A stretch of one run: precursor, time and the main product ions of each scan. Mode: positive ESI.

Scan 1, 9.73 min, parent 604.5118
S over 40%: 604.511
W up to 10%: 158.958,173.120,226.945,249.140,265.953,317.162,318.164,319.141,319.177,320.186,324.194,325.196,345.198,347.211,365.118,473.298,534.411,580.707,588.468,601.336,601.427,602.428,602.481

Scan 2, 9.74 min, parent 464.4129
S over 40%: 462.397,464.412

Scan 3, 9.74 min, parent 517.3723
S over 40%: 233.109,517.371
M 10 to 40%: 234.111
W up to 10%: 158.959,226.947,231.090,235.124,473.342,502.428,514.410,514.450,515.368,515.431

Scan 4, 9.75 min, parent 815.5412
S over 40%: 815.541
W up to 10%: 117.087,389.241,447.280,505.322,563.358,621.403,679.443,786.518

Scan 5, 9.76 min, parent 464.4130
S over 40%: 462.396,464.412
W up to 10%: 90.975,462.291,462.337

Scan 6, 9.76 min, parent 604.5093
S over 40%: 604.511
W up to 10%: 90.973,129.982,135.112,226.945,261.100,317.126,317.165,318.169,319.176,321.164,324.193,325.197,337.093,344.153,347.214,349.190,365.129,473.299,601.317,601.424,602.426

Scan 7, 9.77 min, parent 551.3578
S over 40%: 551.356
W up to 10%: 142.934,240.914,262.250,265.132,331.206,338.102,389.239,506.433,534.445,548.386,548.440,548.464,549.353,549.402,549.430,549.467,549.685

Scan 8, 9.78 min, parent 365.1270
S over 40%: 90.974,365.126
M 10 to 40%: 158.960,226.945,243.093
W up to 10%: 184.883

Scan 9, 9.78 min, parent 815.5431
S over 40%: 815.542
W up to 10%: 389.239,447.282,505.322,563.362,621.403,679.443,737.488

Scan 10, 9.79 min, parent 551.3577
S over 40%: 551.358
W up to 10%: 142.935,168.135,240.907,265.136,337.099,389.239,447.276,511.278,530.413,532.442,534.455,548.436,548.467,549.464,549.694

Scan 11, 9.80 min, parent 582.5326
S over 40%: 264.262
M 10 to 40%: 164.917,252.261,265.265,282.271
W up to 10%: 142.934,158.960,166.911,226.944,240.911,253.266,266.270,267.150,283.273,308.895,330.876,528.501,546.513,564.520,565.522,579.446,579.490,580.441,580.489,580.713

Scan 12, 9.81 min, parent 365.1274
S over 40%: 90.975,365.128
M 10 to 40%: 158.959,226.946
W up to 10%: 161.014,184.883,243.092,300.875,363.206

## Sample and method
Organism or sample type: Homo sapiens
Acquired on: impact
Sample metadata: material: Stool; method: C18 RP-UHPLC, positive mode, Bruker Maxis Impact
Study: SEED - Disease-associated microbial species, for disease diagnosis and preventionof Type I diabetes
